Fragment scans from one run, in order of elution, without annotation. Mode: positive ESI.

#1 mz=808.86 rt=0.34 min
504.5161: 1
524.5502: 1
552.3795: 1
603.6553: 2
604.6054: 1
624.5991: 5
625.5865: 30
626.6425: 15
747.6827: 2
748.4113: 19
749.4478: 100
750.5336: 39
764.4832: 3
765.5670: 2
766.5208: 2

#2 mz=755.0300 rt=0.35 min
549.5912: 4
570.5284: 2
571.5321: 30
572.5876: 7
694.6506: 24
695.4375: 100
696.4243: 18

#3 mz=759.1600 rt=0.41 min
552.5642: 3
573.7197: 5
574.5728: 16
575.5367: 5
697.8286: 18
698.5732: 100
699.5080: 30
700.4684: 4

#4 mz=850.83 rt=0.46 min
522.4675: 2
568.3417: 4
666.4639: 7
667.4575: 4
763.5135: 5
764.6262: 2
773.5269: 6
774.5529: 2
775.5227: 2
776.6128: 2
781.0403: 1
781.8561: 18
782.6212: 100
789.6113: 8
790.4730: 82
791.4625: 48
792.4698: 15
807.5253: 2

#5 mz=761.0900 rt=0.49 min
239.9754: 7
299.1648: 6
412.8116: 10
463.1655: 6
479.8203: 16
504.4268: 15
506.3123: 17
553.0325: 5
576.5690: 9
637.3937: 6
677.9806: 6
691.4644: 6
693.9704: 6
699.7462: 48
700.4454: 100
701.6221: 20
713.9626: 7
717.4840: 43

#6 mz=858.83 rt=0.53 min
573.3165: 5
574.3629: 3
674.6249: 11
675.6558: 12
770.5559: 6
771.5238: 4
773.5076: 3
781.7460: 5
782.8749: 15
783.6407: 46
784.5833: 8
797.6707: 13
798.5382: 64
799.4994: 100
800.5197: 12
807.5090: 3
814.5907: 3
815.5735: 3

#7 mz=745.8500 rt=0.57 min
463.4104: 1
561.3049: 4
562.3525: 1
605.7126: 1
620.9503: 1
621.6686: 5
622.6982: 1
647.4570: 1
685.3984: 100
686.3878: 35
687.3798: 6
703.5284: 11

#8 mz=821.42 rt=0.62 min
536.2616: 2
538.2565: 6
637.2979: 7
638.3948: 6
639.4561: 2
641.6462: 1
679.7741: 1
735.2150: 1
746.4844: 1
752.6176: 2
753.7750: 2
761.4285: 100
762.4475: 40
763.5049: 31
764.8273: 1
777.5450: 4
778.5060: 1
779.6509: 5

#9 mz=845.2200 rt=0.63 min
540.4257: 8
560.3381: 26
561.3347: 10
562.2977: 7
661.4254: 7
662.4522: 4
757.6451: 4
768.5243: 4
769.6439: 8
770.4912: 17
771.4232: 7
783.5735: 27
784.7321: 38
785.5657: 100
786.4835: 35
787.6949: 3
801.4977: 9
802.4586: 5

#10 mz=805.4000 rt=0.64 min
520.2903: 4
521.5205: 1
522.3387: 11
523.3774: 2
524.4111: 2
621.5250: 28
663.4064: 1
745.3934: 100
746.4982: 3
761.4138: 12

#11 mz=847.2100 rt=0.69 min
560.2385: 6
561.2448: 11
562.2596: 9
563.3525: 4
662.5804: 4
663.4390: 10
664.5527: 5
770.5725: 7
771.7769: 10
772.4939: 47
773.4778: 15
778.6814: 5
785.8488: 18
786.7216: 37
787.4670: 100
788.4532: 41
802.5199: 7
803.4556: 6

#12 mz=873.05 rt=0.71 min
588.3673: 17
589.2932: 4
689.3591: 9
725.6127: 4
756.6428: 5
784.4622: 4
785.5303: 40
786.4906: 9
796.4894: 7
797.6117: 14
798.5062: 44
803.6459: 4
804.5760: 10
811.7278: 16
812.7178: 54
813.5446: 100
814.4935: 17
829.4705: 5

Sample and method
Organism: Mus musculus
Mass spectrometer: LTQ FT
Sample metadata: time: embryonic day 12.5; material: trunk tissue section
Title: mouse embryo tissue section nanoDESI data dependent collection
